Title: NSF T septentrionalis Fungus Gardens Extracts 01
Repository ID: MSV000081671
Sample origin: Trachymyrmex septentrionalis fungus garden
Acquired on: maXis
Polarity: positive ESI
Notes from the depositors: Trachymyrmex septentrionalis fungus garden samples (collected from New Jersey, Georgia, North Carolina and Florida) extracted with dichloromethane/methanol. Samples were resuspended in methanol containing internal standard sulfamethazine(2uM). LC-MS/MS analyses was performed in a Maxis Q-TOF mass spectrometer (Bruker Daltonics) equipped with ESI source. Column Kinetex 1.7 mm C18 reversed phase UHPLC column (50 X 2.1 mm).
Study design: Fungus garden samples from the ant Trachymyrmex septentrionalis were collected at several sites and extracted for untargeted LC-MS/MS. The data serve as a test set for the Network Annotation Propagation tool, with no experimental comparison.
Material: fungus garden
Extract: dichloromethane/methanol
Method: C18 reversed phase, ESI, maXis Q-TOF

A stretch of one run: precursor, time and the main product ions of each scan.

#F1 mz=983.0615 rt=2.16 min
strong (>30%): 922.0065
medium (5-30%): 359.0237 474.7498 656.4017 670.8896 676.6263 680.8182 727.7618 832.3093 832.7358 921.0450 922.0682 923.0080 923.0641 924.0187 968.4327 980.0579 980.1158

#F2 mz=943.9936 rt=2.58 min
strong (>30%): 943.9890
medium (5-30%): 301.0697 303.0821 380.1786 490.8896 504.7451 580.0643 599.0520 630.9019 667.5237 681.9805 733.8772 764.1257 768.0849 788.7558 788.9427 792.1733 937.0927

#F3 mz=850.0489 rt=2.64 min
strong (>30%): 807.9954
medium (5-30%): 301.0906 453.9223 520.9646 597.8505 612.0037 626.4161 661.8503 706.5934 711.9315 719.1531 719.8829 809.0060 810.9998 847.0240 847.8018
weak (<5%): 385.9462 522.8188

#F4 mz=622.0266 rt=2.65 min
strong (>30%): 622.0309
medium (5-30%): 245.0350 267.9423 289.9688 294.0331 352.9492 413.9871 429.8132 467.4670 470.0963 475.9870 478.0083 507.0262 537.2857 540.0043 541.0114 552.2229 588.7797

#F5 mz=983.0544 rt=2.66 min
strong (>30%): 922.0200
medium (5-30%): 284.0583 302.0811 323.0568 327.2249 333.1496 355.2189 445.0002 490.9073 632.6770 730.7486 744.7066 775.6758 775.8012 786.0856 802.7847 898.0398 943.9766

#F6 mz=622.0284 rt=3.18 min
strong (>30%): 622.0283
medium (5-30%): 291.9876 325.0140 330.8040 332.3495 393.9907 410.0603 415.9745 430.9153 434.9113 443.9313 468.9757 469.9051 517.9191 540.0014 559.0424 559.1008 568.2143

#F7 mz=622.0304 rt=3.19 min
strong (>30%): 622.0303
medium (5-30%): 254.9335 298.9116 366.0258 371.0979 371.8621 416.9393 431.8853 436.9100 442.8812 455.9842 458.8512 477.9909 512.2036 516.9476 541.0255 553.0552 619.2547

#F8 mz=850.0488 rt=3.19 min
strong (>30%): 808.0057
medium (5-30%): 250.9162 327.9044 409.0769 516.7463 585.7952 597.5993 636.8619 668.8190 696.9741 708.6830 710.6793 723.1677 751.7573 755.3842 808.1599 809.0169 809.1895

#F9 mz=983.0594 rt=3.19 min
strong (>30%): 921.9995
medium (5-30%): 341.0219 359.0245 397.9582 445.8664 452.4136 522.8880 538.8116 557.7760 587.8493 643.6467 645.6586 659.7244 673.2528 772.0358 783.7316 810.9532 923.0303

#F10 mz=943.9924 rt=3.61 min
strong (>30%): 944.0045
medium (5-30%): 205.1311 389.9509 492.9519 555.8673 564.8221 569.2055 661.9179 679.7471 688.8704 698.9954 742.9169 743.9531 749.8122 763.8562 770.8777 811.0117 819.0043

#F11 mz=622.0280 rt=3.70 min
strong (>30%): 622.0291
medium (5-30%): 229.1293 261.0339 280.9574 284.9788 335.0156 337.1028 339.2076 352.8919 378.9417 391.9789 418.9865 442.7721 478.0001 497.5125 532.1881 540.0065 594.0668

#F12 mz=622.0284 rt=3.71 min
strong (>30%): 622.0280
medium (5-30%): 221.0683 342.0805 367.9804 407.2181 412.8757 422.9662 444.9192 455.0666 458.1228 476.0182 478.0017 493.0157 500.9669 502.8731 508.2892 527.2276 539.9889

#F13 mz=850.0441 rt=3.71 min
strong (>30%): 808.0021
medium (5-30%): 282.9338 309.9321 349.8711 420.6955 452.0195 493.4264 505.2472 558.7051 561.7258 596.8463 615.9353 647.7477 650.4288 727.1569 784.7392 787.9846 809.0026

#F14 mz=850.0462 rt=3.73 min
strong (>30%): 807.9969
medium (5-30%): 263.0362 337.1716 416.8529 456.7960 465.1703 466.9278 479.0448 590.8309 614.9417 616.6669 637.0856 669.8698 670.1310 733.0379 768.4560 808.0711 809.0033

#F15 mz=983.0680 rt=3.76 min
strong (>30%): 922.0046
medium (5-30%): 343.0074 417.0508 429.1018 484.1772 542.8187 587.9447 631.9877 668.8248 713.9688 732.0909 758.8586 765.2075 798.9348 798.9713 821.1093 922.0961 923.0023

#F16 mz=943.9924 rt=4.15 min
strong (>30%): 943.9845
medium (5-30%): 203.0061 315.1903 326.9067 411.1597 460.9644 470.0041 499.3608 508.7927 530.9249 581.9650 586.8672 610.9899 611.8712 614.2086 658.7919 677.0053 827.1070

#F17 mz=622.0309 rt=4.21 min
strong (>30%): 622.0317
medium (5-30%): 374.9130 382.9173 384.0294 385.9091 399.9362 424.8506 424.9344 432.8333 436.9270 454.4919 472.2892 475.9977 478.0126 478.9787 492.3643 503.8856 539.9966

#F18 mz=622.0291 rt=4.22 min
strong (>30%): 622.0257
medium (5-30%): 289.9958 336.9538 351.9966 367.8991 386.0187 390.9301 407.0516 408.9767 415.9669 418.9997 429.0319 438.0006 477.9811 490.9153 540.0058 558.0126 562.8679

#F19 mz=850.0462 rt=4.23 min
strong (>30%): 808.0018
medium (5-30%): 407.0672 460.7683 512.9054 540.7386 592.8265 604.8860 647.1152 675.9797 684.3462 685.0859 687.2263 700.8876 714.5670 734.3067 805.8363 808.9869 809.0900

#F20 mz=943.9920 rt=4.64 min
strong (>30%): 943.9968
medium (5-30%): 240.0883 338.1105 431.1520 473.8873 498.9363 545.2191 590.4907 620.9980 665.8992 747.1523 747.8981 766.9139 769.8042 775.8823 820.8620 827.1999 850.7030

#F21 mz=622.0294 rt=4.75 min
strong (>30%): 622.0242
medium (5-30%): 202.1071 208.9722 218.8406 300.8631 319.1925 325.0216 349.9682 379.9541 382.2046 473.1396 474.1810 475.9812 476.5832 506.7814 516.9673 540.0178 558.0208

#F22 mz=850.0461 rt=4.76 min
strong (>30%): 807.9966 808.9929
medium (5-30%): 313.0977 339.1488 358.0447 442.0073 524.2894 584.7905 597.8182 609.0753 620.9946 650.0491 652.2697 669.9409 675.9803 681.1018 754.8189 833.0604

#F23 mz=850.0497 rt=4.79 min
strong (>30%): 807.9964
medium (5-30%): 306.7817 309.1639 338.9535 351.0117 371.9463 392.9862 417.0825 458.9873 479.0529 533.0800 618.7395 674.6416 680.4449 754.9250 809.2247 810.7091 843.7543

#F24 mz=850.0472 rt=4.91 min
strong (>30%): 808.0024
medium (5-30%): 216.1054 221.1404 277.0975 320.8214 367.0205 551.2925 592.9526 605.2148 646.9352 650.4232 654.6806 685.9338 693.6476 699.8333 708.0206 809.0034 809.9990

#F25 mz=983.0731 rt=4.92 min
strong (>30%): 922.0116
medium (5-30%): 251.1667 269.0229 374.0046 431.1016 433.2097 497.0452 555.9319 600.6248 664.6932 743.0057 793.6089 833.9510 855.9388 876.9121 923.0035 925.1725 944.0140

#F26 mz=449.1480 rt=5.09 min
strong (>30%): 337.0229 393.0837
medium (5-30%): 200.9985 239.0457 240.9909 254.9777 260.9844 296.9178 319.8990 321.9441 330.2185 338.0291 339.2164 345.0103 372.8825 388.0245 413.2114 413.2857

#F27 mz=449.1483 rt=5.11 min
strong (>30%): 337.0261 393.0877
medium (5-30%): 175.0209 180.8364 227.0473 235.1691 293.9930 298.1280 309.0522 319.1971 321.2156 334.8311 337.0618 338.0241 349.9206 394.0953 402.9748 411.1005

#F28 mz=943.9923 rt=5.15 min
strong (>30%): 943.9966
medium (5-30%): 328.1048 417.1425 473.8581 552.8398 566.5928 592.9482 662.9996 682.9932 699.4588 702.9031 716.8986 717.0718 728.7481 734.5969 782.5468 866.9483 909.8070

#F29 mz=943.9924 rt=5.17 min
strong (>30%): 943.9799
medium (5-30%): 191.0035 424.4845 427.1426 476.9355 483.0207 546.6098 585.6965 633.8621 654.9728 682.6179 761.7313 774.7540 799.8785 800.9728 814.3716 846.2770 860.7471

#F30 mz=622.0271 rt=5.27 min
strong (>30%): 622.0294
medium (5-30%): 214.9630 224.8939 230.9564 266.8115 271.1464 284.8988 317.0363 349.0700 361.0353 365.0389 417.9712 450.2823 456.8528 476.9977 480.5083 540.0221 592.5204

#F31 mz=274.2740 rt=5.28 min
strong (>30%): 256.2700 274.2756
medium (5-30%): 182.9289 222.9261 227.9441 241.2404 257.2584 272.2759

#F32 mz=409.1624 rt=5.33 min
strong (>30%): 409.1656
medium (5-30%): 189.0904 202.8725 230.0331 266.9720 267.1220 289.1050 291.1767 298.6943 302.9714 329.3145 332.2103 339.2373 370.9424 393.2978 393.9174 407.4419

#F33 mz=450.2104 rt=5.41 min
strong (>30%): 188.1399 330.1656 390.1960 450.2115
medium (5-30%): 188.1620 188.8753 189.1414 198.0086 206.1514 248.1593 260.9564 270.1479 307.1300 339.2617 341.2320 359.9404 362.3994 393.8759

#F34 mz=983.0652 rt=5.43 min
strong (>30%): 922.0115
medium (5-30%): 239.0996 273.9607 428.9291 429.0828 610.1381 646.9088 651.6663 670.6608 718.9584 781.9497 820.9472 829.9937 861.7975 913.3239 923.0228 929.7548 946.9923

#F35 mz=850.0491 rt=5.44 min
strong (>30%): 808.0046
medium (5-30%): 217.0759 357.9451 395.1623 456.8987 507.1162 513.8607 519.8311 524.1602 570.5507 647.8654 675.9858 707.1111 734.8960 751.1276 793.2841 809.0171 825.9062

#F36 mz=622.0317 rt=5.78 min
strong (>30%): 622.0303
medium (5-30%): 169.0148 212.9488 252.9162 286.1970 288.7664 323.9344 332.7747 337.9050 350.9431 374.7999 401.0224 409.1718 425.8931 446.8131 455.9340 490.8239 540.0009

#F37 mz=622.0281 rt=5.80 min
strong (>30%): 540.0088 622.0331
medium (5-30%): 231.1766 359.2411 377.9818 409.1808 436.8068 438.1941 446.7847 475.9853 477.9991 485.2892 496.2259 497.9634 539.0209 561.0059 600.2950 620.4147

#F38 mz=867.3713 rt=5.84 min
strong (>30%): 453.1653
medium (5-30%): 437.1887 454.1679 455.1667
weak (<5%): 453.2183 545.0689 809.3459

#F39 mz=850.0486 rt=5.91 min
strong (>30%): 437.1941 807.9970
medium (5-30%): 409.1941 416.7655 440.9041 473.1339 501.9821 505.9698 513.0913 513.9602 525.0142 596.6459 639.0261 667.8078 725.1144 727.4255 808.9941 812.5779

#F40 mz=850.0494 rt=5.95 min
strong (>30%): 807.9979
medium (5-30%): 174.8743 194.0804 307.0836 313.0322 413.1729 424.6875 437.1899 438.1938 454.0183 559.1115 619.8527 653.8497 653.9260 698.9429 809.0067 809.2508 809.9789

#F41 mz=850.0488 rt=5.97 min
strong (>30%): 808.0012
medium (5-30%): 256.1317 366.1191 393.8920 403.0397 437.1966 472.0296 488.9883 496.8636 519.8412 600.6978 675.9633 684.9634 706.3081 755.0287 773.2634 798.8575 809.0016

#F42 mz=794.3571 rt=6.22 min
strong (>30%): 794.3588
medium (5-30%): 236.0679 292.2058 345.0316 352.2212 458.6928 491.2869 519.0345 537.6611 585.2701 614.0895 615.3114 618.1141 670.4333 675.3307 678.9885 734.3281 735.3381

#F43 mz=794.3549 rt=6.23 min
strong (>30%): 292.2025 734.3430 735.3442 794.3517
medium (5-30%): 342.0610 352.2230 536.9551 538.0875 549.0186 554.2714 556.2018 561.9606 615.2901 624.2937 657.8895 675.3203 676.6730 774.0538

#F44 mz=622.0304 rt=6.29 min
strong (>30%): 622.0257
medium (5-30%): 300.9086 310.2155 331.0056 336.9914 373.0673 376.9246 400.9713 415.9731 433.1363 477.9597 492.8750 529.0870 535.0605 540.0020 557.2209 561.1985 585.1212

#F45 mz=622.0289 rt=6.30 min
strong (>30%): 622.0271
medium (5-30%): 176.0706 191.1174 250.8026 258.1181 283.0473 284.2010 291.1927 360.8553 406.3305 478.3754 487.0832 495.1795 502.2155 507.3142 527.0023 539.9950 541.1021

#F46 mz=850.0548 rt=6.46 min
strong (>30%): 808.0000
medium (5-30%): 239.1262 299.2637 378.9083 440.2560 445.2394 475.6863 556.1462 557.8283 602.9290 688.8829 700.1657 709.1542 723.1270 728.9935 731.7417 809.0001 809.9949

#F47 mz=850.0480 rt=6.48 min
strong (>30%): 808.0090
medium (5-30%): 295.8831 299.2523 313.0852 326.9790 341.2142 549.9214 611.8915 638.5947 648.5074 670.7080 672.8502 683.0117 714.7608 719.8638 768.5354 770.8558 809.1565

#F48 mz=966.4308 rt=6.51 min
strong (>30%): 966.4362
medium (5-30%): 257.1219 267.2525 312.8813 532.6981 563.8434 585.4962 589.3193 626.8080 649.2540 723.8360 731.9031 749.8878 791.3281 906.3845 906.4241 907.4155 928.3700

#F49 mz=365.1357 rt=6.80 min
strong (>30%): 365.1399
medium (5-30%): 202.9729 242.9500 262.9580 263.0034 266.9900 284.2941 290.0994 294.8904 297.1133 350.0103 363.1902

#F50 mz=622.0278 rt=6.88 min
strong (>30%): 622.0264
medium (5-30%): 203.1101 204.0518 285.1873 323.2309 392.8889 393.9643 394.0064 421.8535 455.9921 458.9650 468.9371 477.8958 503.2673 534.3942 540.0094 558.0247 619.3056

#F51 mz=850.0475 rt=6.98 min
strong (>30%): 807.9894
medium (5-30%): 299.2598 301.1351 320.2506 326.9564 477.1524 514.7311 525.6031 537.0441 538.2281 595.1275 620.2491 661.0173 711.0829 732.9712 752.9406 792.3323 815.2070

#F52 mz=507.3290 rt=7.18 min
strong (>30%): 507.3318
medium (5-30%): 199.0962 229.1248 235.1174 246.1027 282.8398 315.1611 318.9897 345.1214 353.2019 367.1734 376.2578 377.9829 385.9491 411.1643 446.2078 449.1811 449.2998

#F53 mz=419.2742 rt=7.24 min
strong (>30%): 241.1919 419.2734
medium (5-30%): 186.8363 194.8988 195.0032 292.1282 297.1045 332.0430 332.1577 337.0044 341.2553 343.1503 349.1659 380.1382 393.1900 399.1413 415.2097
weak (<5%): 394.1933

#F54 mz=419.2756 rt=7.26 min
strong (>30%): 419.2777
medium (5-30%): 239.3004 254.8001 269.0040 281.1559 293.1266 322.8635 343.2160 352.1714 369.0909 379.1221 379.1816 401.0994 403.1206 412.2032

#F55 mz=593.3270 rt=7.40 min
strong (>30%): 593.3263
medium (5-30%): 238.0058 243.1728 285.1364 299.1122 306.7671 307.2128 317.0725 328.2947 335.0599 354.0379 362.1212 386.1510 396.7852 400.3917 533.2660 551.2221 561.5069

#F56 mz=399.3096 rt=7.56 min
strong (>30%): 399.3053
medium (5-30%): 263.1254 299.1402 310.9949 359.2076 375.1673 380.3192
weak (<5%): 341.1739

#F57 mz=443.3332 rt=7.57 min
strong (>30%): 443.3372
medium (5-30%): 240.2461 249.9315 296.7221 313.0820 332.2297 360.2411 367.2449 385.2169 393.2787 399.1597 407.3249 409.0518 441.2735

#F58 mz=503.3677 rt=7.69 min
strong (>30%): 189.1102 229.1548 266.8220 274.1657 282.8369 324.9441 421.3208 441.2142 467.0764 469.1447 486.3289

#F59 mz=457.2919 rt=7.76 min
strong (>30%): 457.2914
medium (5-30%): 193.0197 262.9956 270.9707 288.9528 293.1750 327.1940 369.2042 377.2024 380.2106 383.2507 420.2249 437.1468

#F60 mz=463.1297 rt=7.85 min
strong (>30%): 223.0626 225.0419 282.0493 285.0085 299.0595 355.0692
medium (5-30%): 202.1166 205.0984 227.0293 231.0063 237.8985 266.9960 281.0546 284.0345 286.0012 300.0546 353.1704 396.9128

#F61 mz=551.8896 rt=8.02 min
strong (>30%): 340.3214
medium (5-30%): 194.1293 233.1689 283.9326 313.2034 366.3289 381.8983 385.0271 387.2311 389.2830 445.2739 453.7227 455.2563 486.3514 499.0452 505.3518 535.2003 550.3878

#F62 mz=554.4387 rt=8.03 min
strong (>30%): 340.3164
medium (5-30%): 283.2617 286.0249 304.9473 311.1498 315.1982 318.8294 337.1042 350.9384 353.2117 380.7782 389.2506 399.9953 444.2136 447.2866 461.3004 509.2905 519.3315

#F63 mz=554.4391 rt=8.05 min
strong (>30%): 340.3186
medium (5-30%): 277.1954 281.1052 283.2621 299.0593 300.9673 303.1209 325.2133 335.2071 342.3257 363.9237 366.3409 367.3395 377.1864 394.9716 454.0145 505.3349 552.3425

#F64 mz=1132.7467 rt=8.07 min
strong (>30%): 710.6584 711.6683
medium (5-30%): 181.9921 385.9274 545.3150 563.4973 575.5028 595.4590 620.6102 712.6668 816.9880 847.4387 856.4227 902.2202 981.9850 986.7254 1051.2375 1128.5599

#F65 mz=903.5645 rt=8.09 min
strong (>30%): 306.0356 349.0768 860.5289 903.5626
medium (5-30%): 229.1519 284.0570 286.1792 307.1469 311.9257 325.2752 345.0877 363.0881 454.2513 483.3032 575.5103 577.4950 677.1620 711.2495

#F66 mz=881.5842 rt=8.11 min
strong (>30%): 186.0743 193.0934 206.0262 249.0622 266.0370 273.0657 284.0520 291.0752 309.0840 323.0995 327.0942
medium (5-30%): 168.0669 184.0404 198.0526 248.0321 261.1090 467.3629 570.4201

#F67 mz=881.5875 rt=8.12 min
strong (>30%): 184.0351 193.0961 249.0646 266.0413 284.0546 291.0767 309.0842 323.0974 327.1189 341.1082
medium (5-30%): 168.0657 183.1243 206.0292 231.0524 248.0303 291.1592 292.0722 879.4677

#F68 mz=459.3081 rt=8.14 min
strong (>30%): 459.3081
medium (5-30%): 188.9257 211.9414 246.1444 249.0812 256.1264 265.1616 266.1802 303.9916 326.0294 342.2779 398.0529 413.2154 437.1799 457.3518

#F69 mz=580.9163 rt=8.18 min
strong (>30%): 366.3380
medium (5-30%): 185.1328 205.1643 261.1057 276.1270 309.2768 321.8056 387.2490 392.3497 407.0540 445.2722 447.2906 464.9260 505.3257 517.3407 558.2842 577.3522 578.3754

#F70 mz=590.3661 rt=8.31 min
strong (>30%): 188.1466 234.1530 242.2847 251.1643 254.1886 262.1467 301.1426 441.3275 491.0288 530.3350 533.2671 587.5289 590.3705
medium (5-30%): 263.1259 280.1508 304.1305 375.1278 476.2448

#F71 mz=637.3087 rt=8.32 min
strong (>30%): 337.0241 525.1786 581.2426 582.2451
medium (5-30%): 227.0451 393.0809 413.0508 469.1187 526.1801 637.3057
weak (<5%): 239.0485 394.2159 434.1995 471.1177 503.2380 527.1927 576.3759 582.3077

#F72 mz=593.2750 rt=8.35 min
strong (>30%): 533.2582 593.2761
medium (5-30%): 211.1066 237.1475 260.1380 283.0893 301.1150 376.2492 425.2827 463.2625 530.3442 532.2516 534.2538 535.2672 535.3297 590.3675 591.3762 591.4938

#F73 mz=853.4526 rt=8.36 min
strong (>30%): 807.9929 853.4550
medium (5-30%): 219.1706 245.1374 245.9982 292.1261 321.1858 325.2320 331.1862 378.3076 467.2626 489.2843 563.4904 645.3531 674.7272 722.4935 797.3846 818.4183

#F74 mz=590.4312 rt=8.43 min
strong (>30%): 183.1118 193.1453 203.0722 256.1894 308.2900 327.2753 389.1892 426.3185 429.8826 433.0602 475.2808 478.9878 504.2532 530.3417 571.5388 588.3548 588.5451 590.4344
